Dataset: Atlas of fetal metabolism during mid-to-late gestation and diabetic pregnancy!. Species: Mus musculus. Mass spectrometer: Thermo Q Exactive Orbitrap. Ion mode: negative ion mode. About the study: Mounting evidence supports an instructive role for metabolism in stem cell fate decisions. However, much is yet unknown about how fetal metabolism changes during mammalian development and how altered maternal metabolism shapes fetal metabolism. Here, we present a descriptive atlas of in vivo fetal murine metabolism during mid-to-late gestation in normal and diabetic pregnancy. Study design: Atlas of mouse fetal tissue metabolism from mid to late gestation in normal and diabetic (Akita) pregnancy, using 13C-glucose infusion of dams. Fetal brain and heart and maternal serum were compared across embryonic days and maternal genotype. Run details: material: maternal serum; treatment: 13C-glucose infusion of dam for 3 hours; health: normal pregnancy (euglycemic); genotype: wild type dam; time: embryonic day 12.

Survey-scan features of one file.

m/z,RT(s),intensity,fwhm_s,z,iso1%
167.0808,1386,1.5e4,34,-,-
219.0874,1386,1.4e4,27,-,-
101.0592,1389,3.9e5,68,-,-
194.9044,1389,5.7e4,62,-,-
192.0214,1389,5.1e4,41,-,-
235.9523,1389,5.1e4,28,-,-
163.1111,1389,2.4e4,20,-,-
208.9333,1389,2.3e4,45,-,-
127.9465,1389,1.5e4,59,-,-
510.8735,1389,1.5e4,62,-,-
118.0074,1389,1.2e4,52,-,-
191.0182,1393,1.8e5,45,-,-
343.0618,1393,4.4e4,63,-,-
120.0438,1393,3.4e4,31,-,-
315.0400,1393,2.4e4,28,-,-
484.8774,1393,1.7e4,52,-,-
147.0283,1393,1.4e4,396,-,-
182.9557,1396,8.8e4,28,-,-
411.0879,1396,5.8e4,74,1,22
291.0822,1396,4.4e4,49,-,-
184.9315,1396,3.9e4,18,-,-
94.9685,1396,3.7e4,28,-,-
193.0249,1396,2.7e4,45,-,-
329.0289,1396,2.7e4,24,-,-
436.8554,1396,1.3e4,84,-,-
126.9033,1396,1.3e4,114,-,-
164.0098,1400,3.0e4,28,-,-
94.9756,1400,1.9e4,55,-,-
182.9258,1400,1.6e4,94,-,-
96.9758,1403,1.2e5,176,-,-
182.9904,1403,1.1e5,32,-,-
182.9380,1403,7.9e4,31,-,-
184.9888,1403,3.7e4,31,-,-
396.0236,1403,1.3e4,67,-,-
182.9710,1407,8.0e4,66,-,-
94.9887,1407,3.9e4,76,-,-
272.8822,1407,1.6e4,42,-,-
139.9365,1407,1.4e4,121,-,-
95.0033,1410,2.9e4,100,-,-
184.9359,1410,2.6e4,18,-,-
94.9551,1410,2.2e4,35,-,-
135.9434,1414,2.4e5,121,1,4
76.9684,1414,1.7e5,173,-,-
183.0297,1414,8.7e4,36,-,-
182.9788,1414,3.1e4,32,-,-
95.0041,1414,2.7e4,36,-,-
414.8737,1414,1.5e4,77,-,-
182.9417,1417,1.7e4,78,-,-
336.8969,1421,9.5e4,187,1,24
114.9346,1421,6.9e4,79,-,-
116.9328,1421,2.8e4,82,-,-
166.0451,1421,1.5e4,21,-,-
344.0041,1425,4.6e4,86,-,-
335.9006,1425,2.4e4,163,-,-
341.9980,1425,1.3e4,107,-,-
338.8939,1431,1.4e4,60,-,-
182.9956,1435,3.7e4,18,-,-
79.9554,1435,2.2e4,178,-,-
343.9932,1439,1.5e5,107,1,11
182.9876,1439,1.2e5,61,-,-
167.0521,1439,1.8e4,187,-,-
379.9073,1439,1.8e4,181,-,-
182.9351,1442,1.3e5,61,-,-
182.9543,1442,8.9e4,86,-,-
94.9686,1442,3.6e4,40,-,-
94.9541,1442,2.8e4,90,-,-
166.0290,1442,2.1e4,79,-,-
440.8702,1449,2.4e4,149,-,-
94.9823,1449,1.8e4,79,-,-
182.9552,1453,8.9e4,75,-,-
171.4975,1453,3.7e4,82,-,-
184.9513,1457,3.1e4,147,-,-
169.0855,1464,2.0e4,68,-,-
183.0275,1468,1.1e5,58,-,-
184.9664,1468,6.6e4,68,-,-
182.9437,1468,3.8e4,43,-,-
182.9709,1471,8.3e4,79,-,-
182.9465,1471,2.7e4,47,-,-
380.9038,1475,3.9e4,198,1,28
182.9971,1478,3.7e4,44,-,-
183.0298,1482,9.7e4,47,-,-
182.9297,1482,6.0e4,61,-,-
94.9549,1486,2.4e4,79,-,-
166.0753,1486,2.1e4,96,-,-
182.8978,1493,1.1e5,50,-,-
184.9513,1493,3.1e4,146,-,-
182.9374,1500,1.1e5,43,-,-
184.9342,1500,3.3e4,43,-,-
166.0452,1503,1.7e4,107,-,-
169.0853,1503,1.7e4,21,-,-
184.8916,1511,3.7e4,39,-,-
182.9792,1518,3.2e4,42,-,-
291.0821,1525,5.8e4,35,-,-
79.9553,1525,2.1e4,18,-,-
182.9869,1535,1.0e5,28,-,-
182.9350,1539,1.4e5,56,-,-
184.9316,1539,4.4e4,56,-,-
184.9890,1542,3.6e4,49,-,-
182.9954,1549,3.6e4,155,-,-
166.0777,1549,2.2e4,42,-,-
184.9433,1549,1.3e4,28,-,-
182.9922,1553,6.2e4,42,-,-
169.0854,1553,1.3e4,39,-,-
79.9553,1557,2.5e4,35,-,-
184.9366,1563,1.6e4,56,-,-
94.9914,1567,3.3e4,74,-,-
182.9976,1567,3.2e4,49,-,-
167.0521,1570,1.9e4,42,-,-
182.9558,1574,8.2e4,59,-,-
182.9257,1577,1.6e4,70,-,-
183.0270,1584,1.1e5,25,-,-
184.9866,1588,4.8e4,84,-,-
166.0454,1588,1.9e4,99,-,-
169.0853,1588,1.4e4,28,-,-
182.9375,1595,1.2e5,35,-,-
182.9298,1595,6.0e4,102,-,-
184.9341,1595,3.9e4,59,-,-
166.0310,1595,2.7e4,35,-,-
182.9460,1598,3.2e4,17,-,-
167.0519,1598,1.9e4,32,-,-
184.9474,1602,1.4e4,31,-,-
182.8978,1605,1.2e5,32,-,-
166.1108,1612,1.5e4,60,-,-
291.0822,1612,1.5e4,21,-,-
166.0468,1616,1.3e4,46,-,-
167.0520,1627,1.8e4,28,-,-
182.9828,1627,1.6e4,42,-,-
169.0855,1637,1.5e4,32,-,-
182.9295,1644,5.9e4,56,-,-
343.9933,1647,1.1e5,14,-,-
182.9798,1647,4.4e4,35,-,-
183.0287,1651,1.3e5,35,-,-
182.8956,1658,9.4e4,35,-,-
167.0521,1658,2.1e4,35,-,-
